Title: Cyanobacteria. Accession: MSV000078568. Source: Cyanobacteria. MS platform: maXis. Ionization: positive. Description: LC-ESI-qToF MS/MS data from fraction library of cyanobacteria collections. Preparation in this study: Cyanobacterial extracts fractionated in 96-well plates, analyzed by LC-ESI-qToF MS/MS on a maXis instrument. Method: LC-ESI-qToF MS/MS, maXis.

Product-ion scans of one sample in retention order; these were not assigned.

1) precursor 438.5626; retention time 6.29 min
strong (>30%): 94.120 146.166 171.187 186.207 187.190 199.167 199.239 211.247 212.251 214.265 217.247 223.252 230.258 239.253 239.288 243.284 253.319 270.314 271.301 312.390 323.396 349.421 374.440 414.992 436.513

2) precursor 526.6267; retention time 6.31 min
strong (>30%): 526.625
medium (5-30%): 165.165 189.190 204.169 209.236 222.247 223.257 290.309 344.390 348.338 368.454 376.994 390.450 391.461 394.108 396.442 397.441 412.462 435.770 464.082 512.077 524.121 524.568
weak (<5%): 403.460 416.509

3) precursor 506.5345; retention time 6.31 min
strong (>30%): 164.201 374.448 506.533
medium (5-30%): 51.081 111.103 112.117 114.155 124.147 127.109 135.118 155.151 165.201 166.203 171.157 173.144 190.191 215.213 232.245 243.259 259.267 301.337 312.243 315.175 320.975 330.977 336.364 355.093 375.453 376.446 399.459 421.464 422.468 437.488 473.570 487.595 502.298

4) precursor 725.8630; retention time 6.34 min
strong (>30%): 612.714 725.860
medium (5-30%): 227.253 245.274 288.319 598.700 613.717 614.734 723.957
weak (<5%): 220.218 270.295 301.983 307.311 309.247 315.292 319.365 344.423 349.855 361.852 375.423 377.369 490.553 494.377 497.963 503.583 506.548 529.364 538.621 552.640 593.309 598.167 599.703 622.581 635.126 645.136 705.867

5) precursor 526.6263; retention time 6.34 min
strong (>30%): 526.627
medium (5-30%): 141.173 146.992 249.240 249.306 253.290 295.301 325.242 386.395 395.179 412.446 447.383 447.492 450.461 475.990 480.860 487.507 488.044 518.614
weak (<5%): 177.166 179.193 302.322 304.117 322.195 371.401 373.425 461.565 524.602

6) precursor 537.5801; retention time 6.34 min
strong (>30%): 202.178 424.469 425.470 426.472
medium (5-30%): 109.134 124.151 134.169 157.100 159.108 160.138 166.177 167.188 170.134 171.119 172.130 173.118 203.182 204.178 205.184 256.221 388.475 408.469 427.471 440.512 509.570
weak (<5%): 114.121 125.131 233.256 248.235 269.233 270.246 302.357 393.172 401.690 501.081 537.588

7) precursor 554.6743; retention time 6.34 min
strong (>30%): 554.675
medium (5-30%): 135.120 166.181 188.176 193.112 222.247 241.281 248.232 368.442 388.473 418.514 424.467 440.473 490.551 506.534 523.572 551.672 552.673
weak (<5%): 137.138 150.140 153.141 161.111 164.163 171.115 175.140 202.182 220.217 270.269 276.326 279.298 313.292 319.390 373.417 443.477 446.455 484.971

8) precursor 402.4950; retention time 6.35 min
strong (>30%): 164.201
medium (5-30%): 146.161 147.173 149.169 165.207 175.166 189.152 190.194 218.275 261.289 342.270 371.896 374.333 402.494
weak (<5%): 121.133 132.073 132.155 134.134 148.152 151.171 162.182 163.932 282.082 287.238 288.184 331.118 331.408 346.361 355.232 361.129 386.426 400.493

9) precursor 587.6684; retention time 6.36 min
strong (>30%): 527.611 587.666
medium (5-30%): 113.120 122.134 123.116 124.114 154.174 154.196 155.171 163.207 178.192 181.207 182.143 217.182 236.225 237.244 238.230 248.223 262.184 267.297 286.336 289.354 317.380 364.138 382.463 414.483 415.503 448.524 450.410 463.041 495.563 496.144 528.298 528.613 529.561 543.644

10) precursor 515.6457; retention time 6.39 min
strong (>30%): 164.201 190.194 402.495
medium (5-30%): 121.134 122.142 132.157 134.139 135.161 137.140 147.166 149.168 163.190 165.205 166.211 167.218 168.200 220.152 220.264 241.776 287.843 330.362 341.883 344.389 345.400 388.475 433.439 475.482 477.528 495.590 500.560 512.613 513.601

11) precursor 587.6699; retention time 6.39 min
strong (>30%): 587.669
medium (5-30%): 154.174 289.281 414.500 415.508 527.612 528.620 561.591
weak (<5%): 112.140 113.128 114.121 122.130 123.114 125.143 126.164 135.120 136.119 155.175 166.177 210.230 220.222 236.224 237.233 257.236 300.250 328.408 371.125 382.466 421.426 486.576 495.562 530.555 544.126 554.660 562.611 585.643

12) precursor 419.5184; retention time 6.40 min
strong (>30%): 419.517
medium (5-30%): 165.183 247.162 253.278 280.316 293.303 376.419 390.482 405.287
weak (<5%): 193.221

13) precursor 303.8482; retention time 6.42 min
strong (>30%): 121.135 285.827 294.839 303.847
medium (5-30%): 122.136 140.111 154.144 158.137 167.133 169.160 181.129 187.184 190.185 192.158 197.175 201.190 223.200 229.216 240.238 255.242 258.258 259.239 262.236 265.294 267.291 272.298 273.804 277.296 281.327 285.911 294.795 295.341 296.294 297.806 299.319 301.342

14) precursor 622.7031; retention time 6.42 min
strong (>30%): 554.676 555.679
medium (5-30%): 115.018 140.187 164.175 164.201 223.260 232.187 236.238 261.277 280.286 282.219 295.298 337.347 344.390 347.354 366.398 418.469 418.506 424.491 436.494 437.500 532.583 546.631 556.685 576.657 576.692 577.665 578.641 581.123 620.758
weak (<5%): 184.160 202.183 279.278 410.390 435.530

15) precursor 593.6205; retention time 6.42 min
strong (>30%): 561.593 562.596 563.595 591.621
medium (5-30%): 124.147 131.164 152.156 153.142 175.137 210.159 216.233 270.230 272.798 279.258 288.249 326.402 358.436 385.312 391.412 413.477 416.449 417.437 418.430 467.686 479.520 525.595 529.547 530.549 531.557 544.651 549.646 560.537 564.595 565.585 576.690 593.620

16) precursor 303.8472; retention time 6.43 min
strong (>30%): 294.837 295.338 303.850
medium (5-30%): 103.110 121.133 152.130 164.200 174.075 195.196 197.169 205.239 212.173 215.196 223.200 223.257 225.188 240.238 241.222 242.274 243.232 245.057 252.205 258.259 259.248 264.047 268.264 273.798 276.283 280.326 281.300 282.797 285.828 285.895 290.286 294.978 301.828

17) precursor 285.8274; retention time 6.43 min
strong (>30%): 96.094 167.153 169.155 180.222 185.169 186.069 209.236 215.187 248.228 264.260 264.794 270.786 279.298 279.827 285.826

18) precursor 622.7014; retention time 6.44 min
strong (>30%): 554.676 555.679
medium (5-30%): 123.134 173.126 219.809 222.241 228.154 248.230 248.255 251.189 270.178 273.245 343.301 355.404 366.385 383.365 418.512 425.513 433.070 469.422 496.344 524.572 544.492 556.683 559.580 575.555 576.666 589.617 602.701
weak (<5%): 135.141 220.172 292.269 320.283 552.411 554.110 557.657

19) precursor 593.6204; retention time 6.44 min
strong (>30%): 561.593 562.592 563.593 591.619
medium (5-30%): 124.146 135.125 136.115 141.178 152.161 213.180 248.239 284.351 288.258 293.270 406.448 407.433 412.485 416.434 418.430 422.464 439.526 440.494 448.484 469.534 508.615 525.594 526.603 529.553 530.547 531.552 561.843 564.594 576.656 576.695 590.608 593.620

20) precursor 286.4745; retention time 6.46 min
strong (>30%): 122.059 125.063 152.093 164.202 171.199 172.198 175.159 187.162 188.131 190.182 206.130 238.959 255.751 265.287 266.257 270.279 270.780 272.255 273.771 273.804 274.308 275.285 279.290 280.290 281.267 284.325

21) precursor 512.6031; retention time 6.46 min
strong (>30%): 344.391 345.396
medium (5-30%): 121.133 164.202 222.250 223.257 224.261 402.492 512.603
weak (<5%): 190.194 209.224

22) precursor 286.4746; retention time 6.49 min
strong (>30%): 111.110 115.041 123.070 126.059 132.164 148.157 152.085 161.079 164.203 165.209 166.213 170.115 170.149 173.176 190.195 194.180 210.218 215.199 228.160 250.779 254.259 257.297 260.303 264.796 264.892 265.301 265.793 265.884 266.806 270.276 273.806 274.298 274.796 279.289 280.290 281.270

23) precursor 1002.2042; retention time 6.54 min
strong (>30%): 344.393 512.606
medium (5-30%): 144.860 223.255 288.302 345.396 346.396 360.419 389.299 392.419 441.346 469.564 470.531 495.280 513.613 514.566 514.607 534.606 541.484 586.596 589.660 593.591 613.645 617.595 633.352 641.622 686.643 691.706 693.649 713.841 795.867 999.262 1000.244
weak (<5%): 512.800

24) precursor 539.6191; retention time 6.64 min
strong (>30%): 539.620
medium (5-30%): 202.181 211.255 243.089 270.240 339.668 381.358 403.334 425.486 427.471 537.651
weak (<5%): 203.186 214.230 253.214 269.230 271.225 284.265 359.075 361.058 379.211 392.707 394.444 426.508 428.477 452.554 467.565 490.262 495.542 498.786 507.781 508.086 509.566 510.677 513.627 518.328 537.135

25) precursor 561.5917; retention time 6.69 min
strong (>30%): 561.591
medium (5-30%): 153.139 525.593 559.573
weak (<5%): 114.119 115.122 121.100 124.146 135.120 136.120 137.134 148.163 152.157 166.182 171.126 175.137 177.142 186.191 195.115 220.220 233.221 233.296 248.237 261.911 272.324 289.083 358.441 380.445 412.483 416.430 451.471 511.575 512.131 523.579 526.593 529.543

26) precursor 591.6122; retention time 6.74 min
strong (>30%): 589.601 591.618
medium (5-30%): 109.128 111.108 125.167 134.160 135.111 136.131 137.133 153.135 154.173 166.178 171.134 188.179 193.115 211.198 248.239 250.253 285.246 326.388 371.401 380.429 388.322 401.406 451.526 452.518 455.064 469.508 479.038 479.509 489.289 490.046 524.308 526.615 587.753 588.897

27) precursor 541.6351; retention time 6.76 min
strong (>30%): 541.635
medium (5-30%): 216.189 271.217 426.479 429.527 507.544 539.622
weak (<5%): 105.126 107.148 123.008 156.109 156.129 159.135 161.111 177.143 191.152 260.155 269.221 270.235 330.310 346.409 362.395 363.394 364.394 364.431 395.446 396.435 396.480 422.137 428.482 428.523 503.043 507.782 508.292 509.601 522.509

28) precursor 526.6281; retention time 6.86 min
strong (>30%): 526.625
medium (5-30%): 149.004 171.120 172.132 190.234 202.180 227.079 239.220 294.327 302.339 313.334 325.177 326.262 333.411 339.345 344.395 356.350 382.426 383.435 384.431 384.473 414.478 415.511 426.963 439.538 453.206 466.108 468.551 471.407 479.561 483.084 496.605 520.769 523.899 524.709 524.919

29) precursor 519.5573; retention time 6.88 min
strong (>30%): 519.558
medium (5-30%): 114.130 223.237 406.446 453.418 483.565 484.569 495.918
weak (<5%): 110.123 123.145 181.191 187.028 192.174 211.186 245.227 265.235 282.336 324.388 362.435 364.442 407.444 408.436 429.520 453.376 454.431 485.567 488.118 494.665 495.685 514.473 517.676

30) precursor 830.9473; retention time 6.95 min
strong (>30%): 830.944
medium (5-30%): 135.081 252.167 286.261 289.100 333.393 345.140 372.376 377.408 381.186 385.406 397.469 415.085 452.474 459.084 488.492 504.617 527.626 564.677 581.114 625.459 626.614 629.297 708.751 709.788 747.856 755.896 756.873 762.836 810.967 811.913 827.817
weak (<5%): 386.250 483.421 673.152 693.911

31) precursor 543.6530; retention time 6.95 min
strong (>30%): 543.651
medium (5-30%): 137.133 202.172 239.217 273.291 320.355 455.170 465.653 507.800 529.685 539.485 540.720 541.648
weak (<5%): 233.198 303.191 360.355 400.494 463.457 465.571 481.253 501.175

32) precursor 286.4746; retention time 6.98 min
strong (>30%): 133.065 140.154 147.886 149.016 158.207 186.996 211.114 215.184 223.040 231.118 233.147 244.273 246.252 262.230 265.284 272.288 279.102 282.821

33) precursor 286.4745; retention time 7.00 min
strong (>30%): 113.130 137.112 213.012 219.214 239.082 269.331 276.041

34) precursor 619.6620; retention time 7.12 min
strong (>30%): 153.131 166.165 220.198 227.065 248.209 270.208 302.266 418.109 420.513 431.165 448.514 455.731 470.518 583.615 584.628
medium (5-30%): 135.100 137.040 138.157 151.149 153.963 173.133 208.226 249.212 258.304 279.238 279.269 286.222 289.056 305.370 353.236 356.824 457.509 487.155 534.484 554.397 564.077

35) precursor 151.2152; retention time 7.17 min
strong (>30%): 134.139 135.149
medium (5-30%): 108.119 119.111 120.119 136.152 137.156 149.092 149.165

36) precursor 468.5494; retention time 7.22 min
strong (>30%): 353.424
medium (5-30%): 173.208 185.215 197.192 198.221 199.197 200.247 202.223 213.225 217.215 225.248 225.272 227.282 235.010 236.275 239.257 241.031 247.146 255.257 255.283 266.104 268.303 269.275 283.340 285.326 297.322 302.049 316.342 319.333 335.388 335.413 337.054 354.425 453.533 466.796 468.553

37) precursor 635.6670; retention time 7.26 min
strong (>30%): 635.667
medium (5-30%): 166.179 248.232 372.461 539.608 575.616 577.609 633.649
weak (<5%): 135.123 136.128 138.169 164.162 167.163 198.219 202.175 220.219 227.078 249.234 262.289 280.296 286.251 301.287 363.137 397.390 408.459 426.503 433.400 435.385 464.560 493.550 524.525 540.619 576.617 578.614 599.675 619.636

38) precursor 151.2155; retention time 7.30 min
strong (>30%): 120.146 134.170 135.180
medium (5-30%): 121.139 121.160 132.084 135.966 149.109

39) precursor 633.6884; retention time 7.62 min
strong (>30%): 633.688
medium (5-30%): 166.182 248.232 301.282
weak (<5%): 135.121 136.115 138.169 153.138 164.163 167.165 188.173 190.204 191.213 216.192 220.221 229.198 247.241 249.237 279.291 302.287 304.239 304.326 430.530 484.582 491.565 530.583 562.660 575.696 583.670 595.692 597.687 598.692 599.258 599.714 623.380 627.327

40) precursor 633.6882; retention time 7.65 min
strong (>30%): 633.688
medium (5-30%): 135.121 138.170 166.178 227.080 248.231 484.575 485.582 597.695 598.701
weak (<5%): 105.126 109.145 153.141 164.167 174.191 198.219 199.223 221.232 225.239 233.241 247.251 249.235 264.261 279.291 289.082 301.288 303.347 317.387 365.351 411.375 431.169 486.589 489.342 499.194 618.857 631.669
